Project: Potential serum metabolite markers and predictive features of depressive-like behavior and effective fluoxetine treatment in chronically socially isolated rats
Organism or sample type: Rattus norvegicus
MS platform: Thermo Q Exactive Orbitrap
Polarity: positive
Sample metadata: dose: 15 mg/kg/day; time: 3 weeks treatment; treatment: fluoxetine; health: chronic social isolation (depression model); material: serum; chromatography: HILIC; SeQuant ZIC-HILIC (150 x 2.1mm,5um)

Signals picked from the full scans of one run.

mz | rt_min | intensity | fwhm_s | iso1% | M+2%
60.045 | 23.62 | 2.4e5 | 23 | - | -
61.029 | 23.62 | 1.9e5 | 37 | - | -
96.044 | 23.62 | 1.9e5 | 548 | - | -
130.159 | 23.67 | 8.0e5 | 198 | - | -
173.078 | 23.67 | 3.0e5 | 525 | - | -
141.113 | 23.67 | 2.6e5 | 26 | - | -
124.089 | 23.67 | 2.5e5 | 215 | - | -
163.031 | 23.67 | 4.3e4 | 482 | - | -
195.087 | 23.67 | 2.4e4 | 17 | - | -
188.128 | 23.67 | 2.1e4 | 73 | - | -
144.138 | 23.67 | 2.1e4 | 297 | - | -
166.122 | 23.67 | 2.1e4 | 175 | - | -
191.154 | 23.67 | 2.0e4 | 96 | - | -
123.055 | 23.73 | 6.7e5 | 33 | - | -
132.102 | 23.73 | 5.2e5 | 17 | - | -
116.070 | 23.73 | 5.0e5 | 86 | - | -
168.123 | 23.73 | 1.7e5 | 676 | - | -
393.297 | 23.73 | 9.6e4 | 225 | - | -
158.154 | 23.73 | 3.6e4 | 63 | - | -
123.091 | 23.79 | 2.4e4 | 53 | - | -
101.061 | 23.79 | 2.3e4 | 53 | - | -
84.057 | 23.84 | 3.9e5 | 26 | - | -
391.283 | 23.84 | 5.7e4 | 551 | - | -
124.082 | 23.84 | 2.3e4 | 102 | - | -
186.018 | 23.84 | 2.0e4 | 109 | - | -
83.058 | 23.95 | 3.4e5 | 46 | - | -
413.265 | 23.95 | 4.8e4 | 162 | - | -
115.094 | 23.95 | 2.7e4 | 383 | - | -
236.164 | 23.95 | 2.1e4 | 142 | - | -
144.982 | 24.00 | 8.8e5 | 26 | - | -
122.079 | 24.00 | 7.3e4 | 653 | - | -
152.070 | 24.00 | 6.3e4 | 555 | - | -
213.159 | 24.00 | 3.0e4 | 152 | - | -
134.071 | 24.00 | 2.0e4 | 271 | - | -
90.055 | 24.06 | 4.1e5 | 36 | - | -
61.029 | 24.06 | 1.9e5 | 36 | - | -
240.101 | 24.22 | 2.6e4 | 33 | - | -
140.107 | 24.22 | 2.5e4 | 390 | - | -
155.993 | 24.28 | 2.1e4 | 102 | - | -
64.016 | 24.33 | 8.1e5 | 66 | - | -
84.057 | 24.33 | 4.3e5 | 36 | - | -
60.056 | 24.33 | 3.1e5 | 99 | - | -
135.003 | 24.33 | 1.0e5 | 221 | - | -
190.979 | 24.33 | 6.2e4 | 43 | - | -
250.177 | 24.33 | 4.8e4 | 251 | - | -
192.976 | 24.33 | 4.0e4 | 26 | - | -
90.055 | 24.39 | 3.8e5 | 79 | - | -
114.066 | 24.39 | 3.0e5 | 26 | - | -
100.079 | 24.39 | 3.8e4 | 39 | - | -
194.975 | 24.39 | 2.6e4 | 30 | - | -
207.057 | 24.44 | 5.8e5 | 860 | - | -
141.113 | 24.44 | 2.5e5 | 30 | - | -
123.091 | 24.44 | 2.2e4 | 16 | - | -
206.073 | 24.44 | 2.1e4 | 102 | - | -
204.995 | 24.44 | 2.1e4 | 49 | - | -
72.081 | 24.50 | 2.1e5 | 66 | - | -
131.162 | 24.50 | 7.9e4 | 419 | - | -
158.964 | 24.50 | 7.4e4 | 139 | - | -
105.042 | 24.55 | 7.6e5 | 20 | - | -
83.081 | 24.55 | 4.4e4 | 53 | - | -
123.055 | 24.66 | 6.5e5 | 66 | - | -
141.113 | 24.66 | 2.7e5 | 23 | - | -
101.061 | 24.72 | 2.0e4 | 33 | - | -
132.987 | 24.77 | 2.0e4 | 102 | - | -
118.086 | 24.88 | 9.6e5 | 23 | - | -
153.993 | 24.88 | 6.7e4 | 56 | - | -
239.097 | 24.88 | 3.8e4 | 105 | - | -
83.068 | 24.94 | 8.2e4 | 13 | - | -
196.004 | 24.99 | 9.8e4 | 56 | - | -
84.057 | 25.05 | 4.4e5 | 23 | - | -
181.988 | 25.05 | 3.3e5 | 56 | 7 | 4
137.998 | 25.05 | 5.9e4 | 56 | - | -
119.060 | 25.10 | 2.5e4 | 522 | - | -
151.031 | 25.10 | 2.4e4 | 158 | - | -
105.042 | 25.16 | 8.0e5 | 30 | - | -
82.048 | 25.16 | 2.3e5 | 76 | - | -
72.081 | 25.16 | 1.7e5 | 76 | - | -
83.040 | 25.16 | 3.7e4 | 46 | - | -
67.042 | 25.21 | 1.5e5 | 132 | - | -
83.053 | 25.21 | 8.3e4 | 20 | - | -
223.014 | 25.21 | 3.4e4 | 46 | - | -
352.320 | 25.26 | 2.8e4 | 145 | - | -
118.086 | 25.32 | 9.0e5 | 26 | - | -
60.056 | 25.32 | 2.6e5 | 56 | - | -
146.980 | 25.43 | 1.2e6 | 13 | 4 | -
154.990 | 25.43 | 1.1e6 | 13 | - | -
138.995 | 25.43 | 7.1e5 | 13 | - | -
110.020 | 25.43 | 3.4e5 | 13 | - | -
196.016 | 25.43 | 3.4e5 | 13 | - | -
180.022 | 25.43 | 2.7e5 | 13 | - | -
169.977 | 25.43 | 1.4e5 | 13 | - | -
153.011 | 25.43 | 1.2e5 | 13 | - | -
157.006 | 25.43 | 1.2e5 | 13 | - | -
226.012 | 25.43 | 1.2e5 | 13 | - | -
145.985 | 25.43 | 1.1e5 | 20 | - | -
103.955 | 25.43 | 9.8e4 | 13 | - | -
198.004 | 25.43 | 9.3e4 | 13 | - | -
195.005 | 25.43 | 9.0e4 | 13 | - | -
113.963 | 25.43 | 8.9e4 | 13 | - | -
186.981 | 25.43 | 8.7e4 | 13 | - | -
128.951 | 25.43 | 8.3e4 | 16 | - | -
137.987 | 25.43 | 8.1e4 | 13 | - | -
183.010 | 25.43 | 7.8e4 | 13 | - | -
238.027 | 25.43 | 7.4e4 | 13 | - | -
354.931 | 25.43 | 7.4e4 | 23 | - | -
152.995 | 25.43 | 7.2e4 | 13 | - | -
200.996 | 25.43 | 7.1e4 | 13 | - | -
228.007 | 25.43 | 5.0e4 | 13 | - | -
97.968 | 25.43 | 4.6e4 | 26 | - | -
225.015 | 25.43 | 4.5e4 | 13 | - | -
179.014 | 25.43 | 4.4e4 | 20 | - | -
222.016 | 25.43 | 4.2e4 | 13 | - | -
137.000 | 25.43 | 3.8e4 | 16 | - | -
183.985 | 25.43 | 3.7e4 | 16 | - | -
167.998 | 25.43 | 2.9e4 | 63 | - | -
84.066 | 25.48 | 6.8e4 | 20 | - | -
83.073 | 25.48 | 2.3e4 | 26 | - | -
132.102 | 25.54 | 5.8e5 | 99 | - | -
84.081 | 25.59 | 7.9e5 | 73 | - | -
83.080 | 25.59 | 5.2e4 | 17 | - | -
133.063 | 25.59 | 2.0e4 | 59 | - | -
123.055 | 25.70 | 5.4e5 | 20 | - | -
123.091 | 25.76 | 2.0e4 | 102 | - | -
90.055 | 25.92 | 3.3e5 | 33 | - | -
61.029 | 25.92 | 1.2e5 | 16 | - | -
105.042 | 25.98 | 8.6e5 | 16 | - | -
84.057 | 25.98 | 5.4e5 | 76 | - | -
67.042 | 25.98 | 1.8e5 | 16 | - | -
133.063 | 25.98 | 2.1e4 | 23 | - | -
83.052 | 26.03 | 8.1e4 | 26 | - | -
64.016 | 26.20 | 7.4e5 | 49 | - | -
88.039 | 26.20 | 3.4e5 | 36 | - | -
60.056 | 26.20 | 2.2e5 | 13 | - | -
141.113 | 26.20 | 1.9e5 | 50 | - | -
61.029 | 26.20 | 1.2e5 | 40 | - | -
96.057 | 26.20 | 2.3e4 | 63 | - | -
133.063 | 26.25 | 2.4e4 | 23 | - | -
61.040 | 26.36 | 8.5e5 | 30 | - | -
82.048 | 26.36 | 3.0e5 | 20 | - | -
83.068 | 26.36 | 7.8e4 | 73 | - | -
83.051 | 26.36 | 6.2e4 | 26 | - | -
146.980 | 26.42 | 5.0e5 | 59 | - | -
109.022 | 26.47 | 2.1e4 | 30 | - | -
83.058 | 26.58 | 5.4e5 | 50 | - | -
88.039 | 26.58 | 3.5e5 | 30 | - | -
60.056 | 26.58 | 2.2e5 | 36 | - | -
105.042 | 26.64 | 7.4e5 | 50 | - | -
84.081 | 26.64 | 6.2e5 | 20 | - | -
84.057 | 26.64 | 5.1e5 | 20 | - | -
165.925 | 26.64 | 2.5e4 | 183 | - | -
104.107 | 26.69 | 1.5e6 | 26 | - | -
81.047 | 26.69 | 4.9e4 | 50 | - | -
100.079 | 26.69 | 2.8e4 | 56 | - | -
88.039 | 26.75 | 3.6e5 | 20 | - | -
118.086 | 26.86 | 9.7e5 | 46 | - | -
74.060 | 26.86 | 1.9e5 | 60 | - | -
84.081 | 26.91 | 6.1e5 | 13 | - | -
82.048 | 26.91 | 2.8e5 | 30 | - | -
133.063 | 26.91 | 2.8e4 | 50 | - | -
90.055 | 26.97 | 3.9e5 | 53 | - | -
64.016 | 27.08 | 6.3e5 | 27 | - | -
88.039 | 27.08 | 4.0e5 | 33 | - | -
83.051 | 27.08 | 1.0e5 | 20 | - | -
83.040 | 27.08 | 6.3e4 | 23 | - | -
238.086 | 27.08 | 2.0e4 | 33 | - | -
132.102 | 27.13 | 7.3e5 | 56 | - | -
130.086 | 27.13 | 3.2e5 | 27 | - | -
68.050 | 27.19 | 2.4e4 | 239 | - | -
84.057 | 27.30 | 5.9e5 | 40 | - | -
72.081 | 27.30 | 1.6e5 | 76 | - | -
64.016 | 27.36 | 5.9e5 | 50 | - | -
84.081 | 27.41 | 6.2e5 | 33 | - | -
130.086 | 27.41 | 3.5e5 | 20 | - | -
105.042 | 27.47 | 5.9e5 | 47 | - | -
138.995 | 27.58 | 6.6e5 | 13 | - | -
154.990 | 27.58 | 6.3e5 | 13 | 4 | -
139.988 | 27.58 | 2.5e5 | 13 | - | -
141.983 | 27.58 | 8.6e4 | 13 | - | -
137.987 | 27.58 | 7.1e4 | 20 | - | -
183.988 | 27.58 | 6.5e4 | 27 | - | -
153.011 | 27.58 | 6.3e4 | 17 | - | -
128.950 | 27.58 | 5.3e4 | 17 | - | -
113.963 | 27.58 | 4.3e4 | 13 | - | -
152.995 | 27.58 | 3.9e4 | 20 | - | -
137.000 | 27.58 | 3.8e4 | 17 | - | -
83.048 | 27.58 | 3.6e4 | 23 | - | -
97.968 | 27.58 | 3.2e4 | 30 | - | -
179.014 | 27.58 | 3.1e4 | 20 | - | -
354.931 | 27.58 | 3.1e4 | 13 | - | -
153.993 | 27.58 | 2.0e4 | 23 | - | -
60.045 | 27.69 | 7.3e5 | 30 | - | -
118.086 | 27.75 | 9.2e5 | 47 | - | -
123.085 | 27.75 | 6.3e5 | 87 | - | -
83.081 | 27.75 | 6.7e4 | 17 | - | -
191.962 | 27.75 | 2.5e4 | 151 | - | -
61.040 | 27.80 | 1.0e6 | 20 | - | -
84.057 | 27.80 | 5.8e5 | 33 | - | -
133.063 | 27.80 | 3.0e4 | 40 | - | -
84.081 | 27.86 | 6.6e5 | 23 | - | -
88.039 | 27.86 | 4.8e5 | 37 | - | -
67.042 | 27.86 | 2.2e5 | 70 | - | -
74.060 | 27.86 | 1.5e5 | 119 | - | -
100.079 | 27.91 | 3.2e4 | 30 | - | -
61.048 | 28.02 | 3.8e4 | 43 | - | -
118.086 | 28.14 | 1.0e6 | 17 | - | -
132.102 | 28.14 | 8.1e5 | 50 | - | -
84.081 | 28.14 | 7.8e5 | 24 | - | -
74.096 | 28.14 | 6.8e5 | 24 | - | -
130.086 | 28.14 | 4.1e5 | 54 | - | -
79.029 | 28.14 | 3.5e5 | 252 | - | -
72.081 | 28.14 | 1.6e5 | 57 | - | -
242.075 | 28.14 | 3.2e4 | 97 | - | -
60.045 | 28.19 | 1.1e6 | 30 | - | -
88.039 | 28.19 | 5.7e5 | 17 | - | -
83.052 | 28.19 | 1.2e5 | 34 | 12 | -
106.052 | 28.19 | 5.0e4 | 366 | - | -
84.057 | 28.25 | 7.9e5 | 40 | - | -
67.042 | 28.25 | 2.3e5 | 27 | 7 | -
61.040 | 28.36 | 1.1e6 | 27 | - | -
81.042 | 28.42 | 5.4e4 | 133 | - | -
83.052 | 28.47 | 1.3e5 | 40 | - | -
95.056 | 28.47 | 2.3e4 | 140 | - | -
118.086 | 28.53 | 1.2e6 | 24 | - | -
84.081 | 28.53 | 8.1e5 | 23 | - | -
88.039 | 28.53 | 6.6e5 | 75 | - | -
86.096 | 28.53 | 5.4e5 | 81 | 6 | -
102.091 | 28.53 | 2.2e5 | 250 | - | -
66.034 | 28.53 | 1.1e5 | 218 | - | -
124.089 | 28.53 | 4.1e4 | 34 | - | -
340.320 | 28.53 | 2.7e4 | 61 | - | -
382.330 | 28.53 | 2.2e4 | 37 | - | -
223.106 | 28.53 | 2.1e4 | 84 | - | -
60.045 | 28.59 | 1.4e6 | 23 | - | -
116.070 | 28.59 | 6.1e5 | 203 | - | -
758.566 | 28.59 | 4.3e4 | 47 | - | -
174.953 | 28.59 | 3.9e4 | 64 | - | -
109.521 | 28.59 | 3.6e4 | 34 | - | -
139.050 | 28.59 | 3.6e4 | 161 | - | -
111.020 | 28.59 | 2.7e4 | 91 | - | -
140.011 | 28.59 | 2.4e4 | 61 | - | -
83.058 | 28.64 | 8.0e5 | 23 | - | -
74.096 | 28.64 | 5.1e5 | 57 | - | -
83.080 | 28.64 | 1.1e5 | 47 | - | -
810.597 | 28.70 | 2.3e4 | 129 | - | -
84.057 | 28.75 | 8.5e5 | 34 | 7 | -
142.086 | 28.75 | 2.2e4 | 37 | - | -
100.079 | 28.81 | 3.3e4 | 27 | - | -
130.050 | 28.81 | 2.2e4 | 132 | - | -
83.083 | 28.87 | 2.2e4 | 24 | - | -
110.020 | 28.92 | 4.4e5 | 71 | - | -
110.522 | 28.92 | 3.9e4 | 51 | - | -
131.533 | 28.92 | 3.6e4 | 71 | - | -
101.079 | 28.98 | 2.8e5 | 119 | - | -
786.598 | 28.98 | 3.2e4 | 105 | - | -
109.022 | 28.98 | 2.9e4 | 61 | - | -
92.037 | 28.98 | 2.8e4 | 202 | - | -
282.278 | 28.98 | 2.2e4 | 65 | - | -
205.017 | 28.98 | 2.2e4 | 72 | - | -
89.507 | 29.04 | 3.2e4 | 108 | - | -
241.001 | 29.04 | 3.0e4 | 37 | - | -
60.045 | 29.09 | 1.6e6 | 37 | 4 | 2
84.057 | 29.09 | 1.0e6 | 24 | - | -
84.081 | 29.09 | 7.4e5 | 51 | - | -
145.049 | 29.09 | 6.1e4 | 98 | - | -
199.975 | 29.09 | 3.7e4 | 82 | - | -
184.933 | 29.09 | 3.2e4 | 121 | - | -
127.039 | 29.09 | 2.8e4 | 82 | - | -
232.988 | 29.09 | 2.6e4 | 145 | - | -
61.040 | 29.15 | 1.4e6 | 78 | 2 | -
83.063 | 29.15 | 8.6e5 | 44 | - | -
101.071 | 29.15 | 2.0e5 | 61 | - | -
172.956 | 29.15 | 1.1e5 | 75 | - | -
130.533 | 29.15 | 4.0e4 | 51 | - | -
225.959 | 29.15 | 2.1e4 | 58 | - | -
102.066 | 29.21 | 2.9e5 | 169 | - | -
213.983 | 29.21 | 1.5e5 | 102 | - | -
215.979 | 29.21 | 5.1e4 | 72 | - | -
230.915 | 29.21 | 3.0e4 | 99 | - | -
124.089 | 29.21 | 2.9e4 | 59 | - | -
141.102 | 29.21 | 2.8e4 | 27 | - | -
83.063 | 29.26 | 7.0e5 | 45 | - | -
110.020 | 29.26 | 3.0e5 | 31 | - | -
83.068 | 29.26 | 1.1e5 | 51 | - | -
186.930 | 29.32 | 2.1e4 | 61 | - | -
84.057 | 29.49 | 7.9e5 | 70 | - | -
116.070 | 29.49 | 5.3e5 | 24 | - | -
74.096 | 29.49 | 4.0e5 | 45 | - | -
83.053 | 29.49 | 1.5e5 | 45 | - | -
83.069 | 29.49 | 1.3e5 | 17 | - | -
83.077 | 29.49 | 3.5e4 | 21 | - | -
60.045 | 29.55 | 1.2e6 | 24 | - | -
94.065 | 29.55 | 4.6e4 | 34 | - | -
342.336 | 29.61 | 5.7e5 | 21 | 25 | -
370.367 | 29.61 | 3.4e5 | 24 | 26 | -
366.336 | 29.61 | 2.8e5 | 21 | 27 | -
390.336 | 29.61 | 1.6e5 | 21 | 38 | -
368.352 | 29.61 | 1.4e5 | 21 | 20 | -
118.122 | 29.61 | 8.6e4 | 48 | - | -
356.351 | 29.61 | 4.8e4 | 188 | - | -
129.138 | 29.61 | 2.5e4 | 150 | - | -
340.320 | 29.61 | 2.3e4 | 28 | - | -
83.080 | 29.67 | 3.0e4 | 21 | - | -
105.042 | 29.78 | 2.9e5 | 28 | - | -
83.081 | 29.78 | 5.0e4 | 38 | - | -
60.045 | 29.84 | 6.2e5 | 35 | - | -
83.063 | 29.84 | 4.6e5 | 31 | - | -
61.040 | 30.13 | 6.0e5 | 14 | - | -
83.068 | 30.13 | 7.8e4 | 63 | - | -
83.040 | 30.25 | 4.9e4 | 60 | - | -
61.040 | 30.31 | 5.8e5 | 11 | - | -
108.068 | 30.31 | 3.8e5 | 14 | - | -
133.063 | 30.37 | 2.1e4 | 21 | - | -
108.068 | 30.43 | 4.0e5 | 14 | - | -
61.040 | 30.48 | 7.2e5 | 21 | - | -
141.102 | 30.48 | 2.7e4 | 24 | - | -
100.079 | 30.54 | 3.0e4 | 17 | - | -
83.080 | 30.60 | 5.0e4 | 28 | - | -
124.089 | 30.60 | 2.6e4 | 78 | - | -
118.086 | 30.66 | 8.6e5 | 84 | - | -
132.102 | 30.66 | 7.9e5 | 242 | - | -
116.070 | 30.66 | 7.4e5 | 67 | - | -
88.039 | 30.66 | 7.3e5 | 56 | - | -
130.086 | 30.66 | 5.3e5 | 88 | - | -
84.057 | 30.66 | 5.2e5 | 10 | - | -
60.045 | 30.66 | 5.0e5 | 81 | - | -
74.096 | 30.66 | 4.5e5 | 92 | - | -
83.063 | 30.66 | 4.0e5 | 35 | - | -
86.060 | 30.66 | 2.7e5 | 553 | - | -
189.080 | 30.66 | 2.9e4 | 117 | - | -
133.063 | 30.77 | 2.2e4 | 25 | - | -
61.040 | 30.83 | 6.4e5 | 49 | - | -
82.048 | 30.89 | 2.6e5 | 28 | - | -
123.080 | 30.89 | 2.4e4 | 131 | - | -
108.068 | 31.01 | 3.4e5 | 43 | - | -
61.040 | 31.37 | 4.7e5 | 21 | - | -
64.016 | 31.42 | 2.6e5 | 18 | - | -
83.052 | 31.42 | 8.5e4 | 25 | - | -
79.990 | 31.42 | 5.8e4 | 14 | - | -
83.080 | 31.42 | 3.5e4 | 68 | - | -
129.138 | 31.42 | 3.5e4 | 18 | - | -
156.042 | 31.42 | 3.1e4 | 32 | - | -
83.068 | 31.48 | 6.5e4 | 21 | - | -
84.058 | 31.54 | 3.1e5 | 21 | - | -
108.068 | 31.60 | 3.4e5 | 50 | - | -
82.048 | 31.60 | 2.6e5 | 29 | - | -
104.107 | 31.66 | 1.6e6 | 14 | 5 | -
118.086 | 31.66 | 6.5e5 | 14 | - | -
60.045 | 31.66 | 4.4e5 | 53 | - | -
146.980 | 31.72 | 1.0e6 | 124 | - | -
81.043 | 31.72 | 5.2e4 | 64 | - | -
105.953 | 31.72 | 3.0e4 | 120 | - | -
133.063 | 31.72 | 2.3e4 | 106 | - | -
118.086 | 31.84 | 6.6e5 | 35 | - | -
61.040 | 31.90 | 5.5e5 | 18 | - | -
84.057 | 31.96 | 3.2e5 | 25 | - | -
83.052 | 31.96 | 6.1e4 | 21 | - | -
83.080 | 32.25 | 3.8e4 | 49 | - | -
83.068 | 32.37 | 5.6e4 | 28 | - | -
118.086 | 32.43 | 7.1e5 | 14 | - | -
108.068 | 32.43 | 3.5e5 | 28 | - | -
74.096 | 32.43 | 3.5e5 | 49 | - | -
106.052 | 32.43 | 3.7e4 | 46 | - | -
60.045 | 32.49 | 4.7e5 | 21 | - | -
101.079 | 32.49 | 2.0e5 | 82 | - | -
107.967 | 32.49 | 1.1e5 | 434 | - | -
136.021 | 32.49 | 2.2e4 | 25 | - | -
116.070 | 32.55 | 6.1e5 | 96 | - | -
83.040 | 32.55 | 4.4e4 | 81 | - | -
83.052 | 32.61 | 4.2e4 | 60 | - | -
326.377 | 32.66 | 2.2e4 | 103 | - | -
61.040 | 32.84 | 5.1e5 | 24 | - | -
60.045 | 32.84 | 4.2e5 | 14 | - | -
